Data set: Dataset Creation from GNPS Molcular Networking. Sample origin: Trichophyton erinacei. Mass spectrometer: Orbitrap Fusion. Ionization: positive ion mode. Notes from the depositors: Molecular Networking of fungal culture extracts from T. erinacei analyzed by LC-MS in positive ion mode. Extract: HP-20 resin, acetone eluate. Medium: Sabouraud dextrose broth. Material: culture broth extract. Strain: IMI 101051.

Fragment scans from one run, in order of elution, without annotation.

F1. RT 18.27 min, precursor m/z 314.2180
"110.1421","6"  "145.0121","9"  "156.0131","11"  "171.0861","16"  "183.0990","36"  "184.0670","6"  "188.1031","8"  "203.0991","8"  "205.1020","6"  "215.0681","87"  "215.9361","12"  "217.0781","35"  "229.1091","81"  "230.0691","13"  "241.1400","8"  "253.1841","25"  "254.1901","8"  "256.1490","6"  "285.1131","7"  "296.3491","5"  "297.1530","100"  "298.1941","19".

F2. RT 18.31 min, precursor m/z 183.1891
"70.0340","6"  "86.1191","3"  "115.0800","1"  "126.1241","2"  "127.0671","13"  "138.1481","97"  "155.1860","100"  "156.0751","10"  "165.1200","1".

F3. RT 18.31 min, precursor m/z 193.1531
"69.0560","4"  "70.0201","27"  "80.9351","4"  "83.1061","4"  "87.0681","5"  "95.1010","4"  "98.0940","3"  "105.0721","41"  "107.0851","29"  "109.0690","4"  "119.1000","4"  "133.0820","17"  "135.0741","7"  "150.1211","5"  "150.9540","3"  "152.0661","12"  "163.9480","11"  "165.0780","27"  "166.1331","22"  "175.1351","100"  "176.0891","3"  "189.1810","6".

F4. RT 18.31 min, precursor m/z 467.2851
"157.0500","33"  "175.0990","8"  "177.1390","20"  "194.8851","7"  "215.1521","32"  "235.1791","50"  "253.1131","21"  "273.1710","9"  "293.1391","99"  "311.1571","15"  "351.2380","100"  "369.1521","9"  "409.2521","38"  "420.2801","13"  "421.1630","26"  "423.2570","12"  "431.2310","12"  "438.2621","7"  "439.2541","12"  "448.1951","30"  "449.2471","75"  "450.1551","17".

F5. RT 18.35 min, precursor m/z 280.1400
"167.0401","6"  "185.0160","1"  "195.0791","100"  "196.0801","14"  "198.1700","1"  "210.2241","1"  "213.0801","11"  "214.0131","2"  "224.0700","2"  "225.1591","1"  "251.0860","2"  "252.2631","1"  "262.1471","2"  "265.1111","9"  "266.0390","2".

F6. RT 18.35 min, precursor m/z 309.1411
"133.1031","8"  "185.1141","4"  "193.2450","5"  "225.2061","5"  "239.0601","4"  "250.0850","8"  "262.1021","6"  "263.1121","13"  "264.1591","15"  "265.1171","7"  "267.0070","6"  "273.2541","6"  "277.2350","5"  "278.0190","6"  "279.0571","5"  "280.0991","33"  "281.1521","100"  "282.1151","10"  "290.0921","8"  "291.1501","55"  "292.0511","10"  "299.1530","10".

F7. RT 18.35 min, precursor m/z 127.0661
"70.0311","16"  "71.0730","4"  "82.0301","38"  "84.0430","2"  "86.0130","1"  "98.1021","6"  "99.1321","100"  "99.9441","2"  "110.0790","2".

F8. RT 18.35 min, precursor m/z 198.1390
"67.9961","16"  "70.0191","49"  "81.0950","19"  "82.0151","16"  "83.0551","29"  "107.0141","15"  "110.1141","26"  "111.0301","29"  "118.0210","16"  "126.1601","21"  "129.0261","48"  "134.1410","23"  "137.0631","15"  "138.0301","15"  "150.0800","20"  "152.0931","21"  "154.0601","100"  "168.0981","21"  "169.0400","24"  "170.0260","26"  "171.0311","21"  "180.1211","34".

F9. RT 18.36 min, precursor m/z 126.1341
"67.9671","35"  "71.0030","18"  "81.1140","27"  "83.9741","52"  "108.0940","100".

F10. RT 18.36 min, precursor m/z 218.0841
"133.0670","7"  "135.0861","10"  "136.1611","8"  "138.0761","9"  "144.1891","13"  "147.0850","17"  "157.1001","6"  "159.0991","16"  "160.0311","6"  "161.0711","12"  "162.1231","18"  "172.0601","100"  "173.0801","20"  "175.0591","18"  "176.0911","6"  "177.0091","11"  "189.1731","24"  "190.0981","69"  "191.0530","22"  "199.1821","28"  "200.1261","30"  "201.2241","10".

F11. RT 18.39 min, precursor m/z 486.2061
"324.2870","1"  "338.2100","6"  "339.1761","2"  "340.1530","4"  "342.1781","2"  "372.4141","1"  "373.0860","2"  "412.1511","16"  "413.1381","2"  "426.2771","3"  "430.0591","5"  "431.3791","2"  "440.3030","7"  "441.2951","2"  "450.1200","2"  "457.3411","8"  "458.1591","62"  "459.1501","12"  "467.3751","9"  "468.1960","100"  "469.1031","14"  "470.0941","2".

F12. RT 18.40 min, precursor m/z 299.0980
"179.0921","10"  "213.0841","7"  "225.1360","2"  "227.1241","4"  "239.0941","6"  "240.1030","2"  "242.1490","3"  "243.0890","15"  "244.0571","2"  "253.1201","7"  "255.1031","3"  "256.0560","4"  "267.0901","3"  "268.0930","3"  "269.1000","5"  "270.0091","3"  "271.1000","45"  "272.0951","8"  "281.1100","8"  "283.1360","2"  "284.1150","100"  "285.0370","19".

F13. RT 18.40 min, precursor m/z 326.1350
"133.0531","3"  "239.1310","2"  "253.9271","2"  "265.2081","2"  "271.1400","2"  "279.1670","5"  "280.1360","6"  "281.0611","5"  "283.1840","2"  "284.1731","6"  "293.8831","2"  "295.1111","7"  "296.0861","6"  "297.1581","11"  "298.1910","100"  "299.0961","17"  "307.2450","12"  "308.1131","8"  "309.1351","20"  "310.0681","34"  "311.0710","12"  "312.2281","4".

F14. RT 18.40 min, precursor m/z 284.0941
"210.0291","2"  "211.1281","2"  "213.1560","3"  "226.0661","8"  "227.0720","5"  "228.0571","4"  "236.9901","2"  "237.9851","11"  "238.8720","2"  "240.0061","4"  "241.0681","9"  "242.0881","4"  "253.0201","21"  "254.0071","47"  "255.0511","100"  "256.0840","53"  "257.1260","10"  "266.0470","3"  "267.0611","9"  "267.9401","5"  "268.9800","22"  "270.0021","5".

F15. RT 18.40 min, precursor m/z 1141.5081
"601.3620","24"  "618.3500","11"  "710.2521","9"  "769.3860","36"  "770.2900","12"  "858.3470","9"  "882.3440","24"  "883.4161","10"  "900.1721","9"  "970.3130","14"  "995.4120","16"  "1012.4531","9"  "1027.3981","11"  "1028.4050","21"  "1029.3280","11"  "1052.4281","12"  "1105.3821","10"  "1113.5050","12"  "1114.5121","13"  "1122.9091","13"  "1123.5441","100"  "1124.5050","56".

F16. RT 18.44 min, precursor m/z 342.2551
"119.1381","4"  "143.0991","6"  "146.1730","4"  "157.0550","7"  "159.0591","4"  "160.0730","6"  "170.0791","4"  "171.0281","4"  "172.0921","16"  "173.1051","5"  "174.0761","11"  "200.1381","31"  "201.0371","7"  "202.1491","45"  "203.1430","6"  "228.1630","9"  "256.1960","9"  "257.0391","5"  "284.2141","100"  "285.1691","32"  "324.1360","8"  "325.1760","5".

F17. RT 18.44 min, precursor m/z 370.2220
"230.0561","6"  "244.0691","21"  "258.0771","18"  "259.2111","13"  "272.1521","16"  "277.2131","13"  "286.1320","10"  "295.2131","21"  "296.2111","7"  "300.1651","22"  "323.1951","9"  "324.2581","90"  "325.2361","29"  "327.1241","8"  "334.2591","16"  "335.1601","10"  "341.1821","10"  "342.2171","57"  "343.1161","17"  "351.2961","17"  "352.2090","100"  "353.1711","32".

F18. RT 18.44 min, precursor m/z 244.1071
"143.0660","2"  "157.1151","1"  "170.1021","100"  "171.0240","13"  "172.1121","1"  "175.9900","3"  "197.0660","1"  "198.1151","60"  "199.1130","16"  "200.1531","68"  "201.1091","7"  "216.2320","1"  "226.0621","11"  "230.1030","2"  "240.8321","2".

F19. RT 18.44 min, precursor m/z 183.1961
"70.0911","5"  "86.0980","2"  "127.1001","14"  "138.1041","91"  "139.1021","8"  "155.1221","100"  "156.0161","12".

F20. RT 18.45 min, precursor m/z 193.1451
"69.9521","28"  "105.0810","32"  "107.0470","19"  "109.1221","10"  "119.0691","6"  "121.0981","8"  "123.1090","16"  "133.1380","12"  "135.1210","6"  "136.1591","6"  "137.1431","26"  "138.1380","12"  "147.1261","13"  "149.0000","5"  "151.0881","100"  "152.0650","28"  "164.1261","8"  "165.1571","43"  "166.1051","34"  "175.1531","93"  "175.9121","6"  "178.9881","11".

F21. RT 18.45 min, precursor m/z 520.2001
"266.2291","2"  "372.1341","6"  "373.1600","1"  "374.1060","3"  "376.1470","5"  "384.1600","1"  "387.1600","1"  "406.1241","1"  "428.1000","1"  "429.1801","2"  "430.2551","1"  "446.2440","1"  "448.4221","2"  "449.1720","2"  "474.1240","10"  "475.2050","10"  "484.2700","2"  "492.2180","46"  "493.1311","13"  "502.1880","100"  "503.1181","27"  "504.2841","2".

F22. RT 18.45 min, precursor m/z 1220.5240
"492.2610","14"  "549.2401","76"  "559.3410","9"  "573.3981","35"  "601.2220","76"  "602.1600","11"  "620.3080","100"  "729.3890","8"  "790.2271","9"  "843.5041","12"  "937.3591","33"  "938.2911","13"  "955.6010","8"  "1050.3201","71"  "1051.2850","9"  "1089.4821","9"  "1092.4711","15"  "1107.5441","83"  "1108.4520","25"  "1193.3341","10"  "1202.5750","22"  "1203.5060","9".

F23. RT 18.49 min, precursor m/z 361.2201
"263.1450","10"  "275.1110","11"  "287.1121","11"  "290.1320","12"  "300.9241","15"  "302.0700","16"  "303.1360","11"  "304.0951","9"  "305.1510","17"  "314.1421","29"  "315.1481","26"  "316.2821","15"  "317.2591","72"  "318.1381","38"  "325.2530","12"  "332.1551","26"  "333.0811","32"  "334.1591","37"  "342.2471","33"  "343.2151","100"  "344.1880","55"  "345.0651","11".

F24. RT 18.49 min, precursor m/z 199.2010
"67.9900","2"  "80.0001","4"  "86.1021","100"  "87.0651","2"  "122.0731","2"  "128.1391","2"  "136.1521","54"  "137.1341","4"  "143.0851","16"  "144.0300","2"  "146.1760","1"  "153.1481","45"  "154.1220","25"  "155.1751","2"  "157.0781","2"  "157.9480","1"  "171.1041","32"  "172.0810","3"  "181.0491","25"  "182.0890","3"  "183.9551","2"  "185.2151","1".

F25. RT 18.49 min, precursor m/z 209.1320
"67.9651","8"  "86.0801","66"  "110.0591","11"  "123.0281","11"  "125.1541","10"  "127.0951","8"  "136.0870","7"  "149.1590","28"  "151.1330","12"  "153.0090","15"  "163.1371","31"  "164.1031","100"  "165.0600","11"  "165.9710","25"  "167.0201","9"  "180.1891","41"  "181.1101","63"  "182.1221","16"  "190.1610","7"  "191.1731","99"  "192.1190","44"  "194.9820","7".

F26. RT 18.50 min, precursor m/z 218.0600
"119.1041","9"  "121.1391","11"  "135.1531","10"  "137.9891","9"  "144.1081","12"  "145.1211","13"  "147.1100","30"  "157.0651","19"  "159.1281","56"  "161.1481","58"  "162.0800","14"  "171.1891","10"  "172.1371","87"  "173.1251","18"  "175.1021","43"  "176.0121","11"  "177.0901","13"  "189.1201","100"  "190.1501","88"  "191.1471","16"  "199.1441","62"  "200.0271","35".

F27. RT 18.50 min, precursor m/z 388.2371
"130.0020","2"  "184.1321","2"  "204.0630","4"  "212.1140","2"  "230.1271","2"  "244.0791","40"  "244.9841","5"  "246.0901","2"  "254.0831","3"  "272.0901","7"  "274.0470","5"  "286.1571","2"  "288.1851","2"  "300.1901","11"  "324.2180","16"  "325.1170","3"  "342.1880","100"  "343.1590","27"  "344.1041","3"  "359.0341","3"  "370.2451","34"  "371.1821","7".

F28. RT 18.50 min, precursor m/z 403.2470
"243.1870","11"  "275.2060","27"  "277.0061","20"  "290.1991","13"  "291.2390","19"  "293.2701","12"  "305.2551","12"  "319.3581","12"  "333.1571","15"  "343.1521","22"  "347.2381","15"  "356.0310","24"  "357.2581","28"  "358.2151","22"  "359.2960","14"  "360.1511","32"  "374.1131","29"  "375.1301","55"  "376.2090","32"  "384.4380","41"  "385.2620","100"  "386.1011","20".

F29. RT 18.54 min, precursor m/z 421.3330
"199.0481","9"  "213.1631","8"  "225.2181","9"  "227.1671","9"  "239.2421","8"  "255.1911","10"  "279.1741","7"  "281.2491","15"  "293.2210","10"  "295.2391","9"  "297.1471","11"  "319.2291","8"  "323.2331","9"  "333.2371","9"  "335.2951","32"  "351.2501","9"  "365.2650","16"  "379.2921","10"  "385.2161","9"  "393.1940","12"  "403.2930","100"  "404.2310","20".

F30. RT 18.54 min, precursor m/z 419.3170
"184.9970","10"  "237.1740","10"  "251.1481","11"  "263.1171","20"  "277.0361","14"  "279.0760","13"  "291.1060","12"  "295.1830","10"  "333.2700","21"  "347.0811","12"  "359.1141","11"  "363.3230","22"  "373.2001","20"  "374.2271","13"  "374.9940","16"  "377.0500","18"  "383.1940","14"  "384.2060","13"  "391.1291","56"  "392.1701","31"  "401.3110","100"  "402.2211","75".

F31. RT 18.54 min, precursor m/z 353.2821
"126.9930","12"  "145.1070","10"  "146.9360","17"  "159.1051","17"  "164.0881","10"  "187.1960","10"  "199.2230","20"  "211.1871","23"  "213.0720","52"  "214.1411","14"  "223.1700","14"  "227.1461","26"  "239.1921","10"  "251.1421","25"  "251.9950","17"  "255.1010","16"  "267.2921","100"  "268.1021","18"  "281.3140","12"  "297.0791","10"  "334.1981","12"  "335.1981","93".

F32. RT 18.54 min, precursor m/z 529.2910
"333.2830","4"  "351.1731","3"  "416.1580","2"  "421.1051","2"  "437.2570","2"  "439.3411","10"  "455.3810","8"  "456.4931","2"  "457.3260","32"  "458.2501","3"  "473.4000","2"  "475.3670","100"  "476.2291","4"  "485.4301","3"  "486.2241","2"  "492.5821","17"  "493.3510","97"  "494.2891","7"  "501.1910","3"  "510.3791","14"  "511.3730","37"  "512.3171","32".

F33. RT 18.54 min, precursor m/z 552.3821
"223.1020","1"  "349.3190","8"  "350.2081","6"  "366.1220","1"  "429.1150","1"  "445.2540","1"  "446.3581","10"  "447.1671","2"  "498.1980","1"  "516.2470","3"  "533.3431","4"  "534.3900","100"  "535.3690","22"  "536.2521","1".

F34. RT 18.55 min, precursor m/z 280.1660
"167.0481","5"  "194.2051","2"  "195.1110","100"  "196.0511","12"  "212.0491","76"  "213.0331","23"  "213.9821","3"  "224.0100","2"  "225.1131","1"  "252.1891","1"  "262.1291","16"  "263.0981","5"  "265.1221","2".

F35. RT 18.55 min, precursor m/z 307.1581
"133.1130","72"  "155.0921","6"  "195.1491","8"  "211.1700","6"  "233.1620","7"  "237.0581","8"  "251.1171","10"  "260.0911","11"  "261.1341","20"  "262.0601","9"  "264.9990","8"  "271.2521","15"  "277.0970","18"  "278.0880","100"  "279.0621","61"  "280.1230","30"  "288.1351","22"  "289.2250","94"  "290.0590","20"  "291.1790","8"  "296.0840","15"  "297.0141","6".

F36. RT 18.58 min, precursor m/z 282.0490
"124.0880","1"  "151.9961","12"  "152.8891","1"  "180.0690","7"  "184.0351","6"  "196.0430","4"  "197.0841","2"  "198.1261","3"  "212.1010","6"  "212.9911","2"  "224.1031","65"  "225.0631","45"  "226.0161","10"  "235.9691","10"  "236.8211","2"  "238.0021","5"  "238.9930","2"  "252.0791","25"  "253.0840","100"  "254.0620","90"  "255.0081","14"  "256.0410","1".

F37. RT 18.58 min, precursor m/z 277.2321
"149.1201","13"  "175.1041","21"  "193.0740","14"  "203.1801","9"  "207.1780","12"  "219.1031","12"  "221.1310","48"  "222.0231","15"  "224.0451","36"  "225.1521","21"  "232.1511","11"  "235.0721","13"  "236.0470","11"  "241.1381","22"  "249.1531","50"  "250.1281","36"  "252.0921","11"  "253.0061","51"  "253.9741","45"  "259.1511","100"  "260.1121","24"  "268.0621","10".

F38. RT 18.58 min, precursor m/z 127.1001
"70.0451","14"  "70.9701","9"  "82.0880","34"  "83.0781","1"  "98.0711","8"  "99.1211","100"  "100.0490","2".

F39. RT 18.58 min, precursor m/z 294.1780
"181.0100","7"  "182.0911","1"  "209.0981","100"  "210.0771","13"  "223.0311","1"  "227.1291","12"  "237.2451","3"  "238.0730","1"  "249.0151","1"  "250.1420","1"  "265.1131","3"  "266.0651","2"  "267.0211","2"  "276.1011","3"  "277.2041","3".

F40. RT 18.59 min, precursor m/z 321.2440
"189.0781","5"  "203.0991","5"  "221.1090","4"  "229.1821","8"  "233.0470","5"  "235.0440","7"  "247.1581","9"  "261.0141","5"  "265.1730","14"  "266.2790","4"  "275.1251","5"  "276.1331","5"  "277.1651","12"  "278.1031","4"  "279.0981","5"  "285.2020","14"  "292.1960","8"  "293.1800","20"  "294.0951","38"  "302.1660","11"  "303.2271","100"  "304.2010","18".

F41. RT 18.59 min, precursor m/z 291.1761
"127.0811","6"  "145.0971","5"  "155.0641","8"  "159.1011","5"  "171.1231","5"  "175.1391","4"  "185.1571","5"  "187.1571","19"  "193.1310","7"  "199.1321","7"  "201.1751","6"  "203.1721","6"  "205.2351","14"  "217.1701","7"  "245.1901","6"  "255.2011","30"  "262.1830","5"  "263.0951","28"  "264.1111","18"  "273.1901","100"  "274.0481","6"  "281.0731","4".

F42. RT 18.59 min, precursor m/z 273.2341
"109.0500","6"  "132.9970","7"  "145.1190","10"  "159.0321","8"  "171.1821","6"  "173.1301","10"  "175.1310","14"  "177.1421","8"  "185.1720","9"  "187.1691","87"  "188.1261","7"  "189.1251","5"  "199.1881","20"  "201.1921","28"  "202.1741","9"  "213.2191","16"  "215.2451","10"  "217.0891","9"  "231.0951","7"  "245.1590","10"  "255.2281","100"  "256.1991","10".

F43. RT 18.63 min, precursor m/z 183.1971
"70.0361","5"  "126.0781","1"  "127.1061","13"  "128.1661","1"  "138.1201","93"  "139.1181","10"  "155.1380","100"  "156.0631","10".

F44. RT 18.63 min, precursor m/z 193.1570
"70.0041","14"  "70.9581","7"  "81.0521","3"  "83.0761","3"  "94.9780","3"  "105.0510","26"  "107.0571","26"  "119.0781","9"  "121.0691","24"  "133.0731","17"  "135.1051","13"  "137.0381","11"  "138.1030","9"  "147.0731","6"  "149.1130","4"  "151.0961","32"  "152.1010","9"  "164.0491","8"  "165.0550","17"  "166.0701","19"  "175.1571","100"  "179.2001","4".

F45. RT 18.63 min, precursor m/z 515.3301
"288.9930","4"  "329.2321","96"  "330.1151","12"  "331.1240","4"  "422.1001","5"  "441.3600","7"  "450.4590","4"  "453.1660","8"  "454.2090","4"  "455.9231","5"  "457.2271","4"  "469.1710","8"  "470.2561","9"  "471.2780","7"  "479.2761","16"  "484.0500","5"  "486.3651","9"  "487.3300","8"  "488.1670","28"  "496.3281","14"  "497.3751","100"  "498.3170","71".

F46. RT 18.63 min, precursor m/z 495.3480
"183.1800","2"  "211.1030","2"  "212.1851","2"  "244.9481","2"  "247.2190","2"  "265.0960","3"  "266.2541","6"  "296.1890","2"  "303.1631","2"  "335.1800","2"  "351.1351","5"  "393.2700","3"  "439.2120","2"  "441.2971","13"  "442.2050","2"  "459.3430","41"  "460.3051","6"  "475.2400","3"  "477.3401","100"  "478.1481","7"  "478.7961","4"  "490.8800","2".

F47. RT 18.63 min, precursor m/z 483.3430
"175.0991","98"  "193.0951","4"  "233.1861","100"  "251.1371","18"  "291.1731","64"  "309.2031","45"  "310.0361","4"  "349.1371","19"  "353.1480","3"  "367.2541","27"  "407.3141","5"  "419.2591","3"  "425.2861","53"  "436.2991","6"  "438.2040","4"  "439.1960","3"  "446.1051","3"  "451.3711","3"  "454.4030","8"  "455.1110","3"  "464.2740","15"  "465.2510","21".

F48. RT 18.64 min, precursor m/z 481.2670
"288.1420","8"  "324.1011","8"  "333.2201","13"  "351.3961","12"  "352.1730","9"  "360.3931","9"  "364.1691","9"  "405.4060","11"  "419.0760","9"  "434.2201","18"  "435.3121","77"  "436.2991","18"  "437.1731","17"  "445.1910","19"  "451.3600","8"  "452.1711","26"  "453.1981","54"  "454.2251","19"  "462.3090","36"  "463.2290","100"  "464.1351","49"  "465.2061","9".

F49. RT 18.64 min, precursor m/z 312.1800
"172.9690","5"  "200.1191","7"  "201.0651","39"  "202.0051","6"  "227.0011","13"  "228.0781","14"  "229.0970","71"  "230.0340","17"  "243.1741","14"  "244.1131","77"  "245.0371","14"  "255.1291","18"  "256.0521","100"  "257.0611","29"  "269.1660","31"  "270.0660","39"  "271.1211","23"  "283.0051","9"  "284.0851","13"  "285.0861","10"  "293.1471","7"  "295.1601","6".

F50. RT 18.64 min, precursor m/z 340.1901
"188.0790","14"  "202.0281","14"  "203.1280","13"  "220.1530","14"  "251.2071","20"  "253.2121","28"  "258.1390","13"  "278.1841","20"  "279.1810","16"  "283.1500","43"  "284.0451","35"  "285.0280","15"  "294.2621","14"  "295.2740","20"  "296.2390","40"  "297.1120","46"  "298.1560","19"  "310.1410","14"  "312.2021","100"  "313.0930","45"  "322.2381","73"  "323.1521","21".

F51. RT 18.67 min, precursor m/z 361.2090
"245.0921","3"  "248.1111","5"  "262.1160","3"  "264.0661","3"  "274.0141","3"  "277.1570","4"  "287.1951","11"  "299.2681","3"  "300.2201","3"  "303.1100","3"  "304.2291","3"  "314.1301","6"  "315.3121","7"  "316.1590","5"  "317.2671","100"  "318.2220","14"  "332.2151","13"  "333.1310","16"  "334.1271","8"  "342.1600","9"  "343.1711","24"  "344.2281","16".

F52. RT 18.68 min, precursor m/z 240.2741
"69.0680","7"  "72.0551","42"  "83.0890","10"  "85.0500","7"  "119.0250","9"  "140.0951","23"  "159.9810","13"  "170.0780","100"  "184.9760","31"  "196.8341","13"  "197.9570","11"  "213.0281","58"  "226.0751","25"  "228.1990","24"  "230.8620","9"  "234.0301","24".

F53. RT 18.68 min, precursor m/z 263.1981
"95.1251","7"  "109.1060","7"  "121.1181","40"  "123.0871","7"  "135.1240","15"  "149.1401","9"  "155.0831","17"  "159.2021","14"  "161.1361","12"  "173.1921","8"  "175.1431","16"  "177.1761","16"  "189.1181","7"  "203.2071","10"  "207.0971","12"  "217.2481","24"  "221.1841","8"  "227.1671","20"  "234.1161","10"  "235.1590","28"  "245.1701","100"  "246.1011","12".

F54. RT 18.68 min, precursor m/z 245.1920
"109.0411","6"  "121.1100","7"  "145.1091","14"  "147.0840","11"  "149.0580","4"  "157.0691","19"  "159.1161","99"  "159.9540","5"  "161.1801","6"  "171.0380","23"  "173.1130","19"  "173.9881","4"  "175.1151","17"  "185.1431","22"  "186.1281","3"  "187.2140","15"  "189.1410","10"  "201.1440","9"  "203.1731","15"  "217.2331","11"  "227.2311","100"  "228.1491","12".

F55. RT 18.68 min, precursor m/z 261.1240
"95.0131","2"  "135.1581","3"  "137.1401","2"  "145.0600","2"  "173.0640","3"  "187.1710","2"  "192.1240","2"  "197.1351","2"  "201.0391","2"  "204.0971","2"  "205.1241","2"  "206.1661","5"  "215.1171","6"  "217.1430","2"  "219.1561","6"  "220.0810","2"  "225.1381","2"  "233.0610","100"  "234.0440","30"  "235.1350","2"  "243.1670","21"  "244.1420","8".

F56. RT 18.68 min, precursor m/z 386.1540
"239.0601","7"  "251.1000","8"  "251.9071","1"  "256.9181","1"  "266.0941","71"  "267.0610","100"  "268.0351","14"  "269.1391","2"  "285.0951","18"  "286.1771","4"  "318.0630","2"  "342.2421","1"  "342.9940","1"  "356.0190","8"  "357.1731","3"  "359.1610","1"  "367.2630","2"  "368.0590","15"  "369.0491","3".

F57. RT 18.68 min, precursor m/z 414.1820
"249.1300","3"  "266.9891","3"  "291.1260","3"  "292.0430","2"  "299.2061","2"  "331.1540","3"  "342.3021","3"  "349.1630","3"  "354.1371","2"  "357.1320","2"  "367.1671","5"  "368.1680","100"  "369.1530","41"  "370.1870","13"  "371.1660","6"  "377.2480","6"  "378.1620","2"  "385.1871","9"  "386.1120","14"  "395.2661","32"  "396.2111","25"  "397.1551","6".

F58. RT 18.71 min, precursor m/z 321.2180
"109.1301","4"  "127.1611","3"  "161.0781","3"  "175.1431","6"  "189.1751","5"  "193.1411","14"  "199.1481","4"  "215.2171","4"  "217.1811","6"  "229.2461","6"  "233.2161","4"  "235.2231","23"  "247.2401","5"  "257.2101","5"  "265.1591","8"  "267.2130","3"  "275.2451","6"  "277.2521","6"  "285.1811","20"  "293.2210","8"  "303.2591","100"  "304.1871","6".

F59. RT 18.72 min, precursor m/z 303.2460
"109.0811","6"  "135.1561","5"  "147.1541","6"  "159.1051","7"  "163.1161","8"  "175.1471","13"  "189.1130","12"  "191.1841","10"  "193.1721","8"  "199.1511","11"  "207.1221","5"  "215.1430","16"  "217.1500","13"  "221.1281","8"  "229.1371","32"  "233.1870","7"  "243.1391","19"  "247.1731","15"  "257.2010","9"  "267.2151","14"  "285.2421","100"  "286.1820","6".

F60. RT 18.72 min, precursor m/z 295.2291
"95.1220","4"  "109.0891","7"  "123.0541","4"  "135.1260","8"  "149.1150","4"  "151.1631","4"  "153.1231","5"  "177.1481","4"  "181.0850","5"  "189.2031","5"  "203.2320","9"  "209.0981","51"  "210.2441","11"  "223.0080","6"  "224.0450","6"  "227.0571","5"  "238.0990","3"  "249.1550","5"  "259.1941","50"  "276.0791","9"  "277.2561","100"  "277.8670","6".

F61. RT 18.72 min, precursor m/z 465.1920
"283.0760","6"  "295.1580","11"  "351.2480","5"  "352.0751","19"  "371.2991","10"  "376.0420","6"  "405.1710","6"  "410.2010","6"  "411.2141","16"  "418.1741","19"  "419.2071","23"  "420.2910","12"  "422.1281","5"  "428.2631","40"  "429.2190","31"  "430.1291","6"  "436.1990","30"  "437.1620","24"  "438.0650","9"  "446.2010","83"  "447.2440","100"  "448.1671","40".

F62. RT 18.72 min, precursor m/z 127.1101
"70.0121","13"  "71.0061","3"  "82.0491","37"  "83.0141","1"  "98.1301","6"  "99.0871","100"  "100.0590","2"  "108.9961","1".

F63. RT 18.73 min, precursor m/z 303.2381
"161.0361","11"  "163.1420","14"  "171.1590","13"  "175.1141","21"  "181.1740","11"  "193.0751","11"  "199.0930","9"  "203.1110","8"  "213.1571","10"  "215.1540","14"  "225.1511","9"  "229.1931","25"  "243.1801","29"  "247.1650","14"  "257.1981","13"  "261.1301","10"  "267.1600","16"  "275.1181","11"  "276.1291","17"  "284.1821","10"  "285.1670","100"  "286.1501","29".
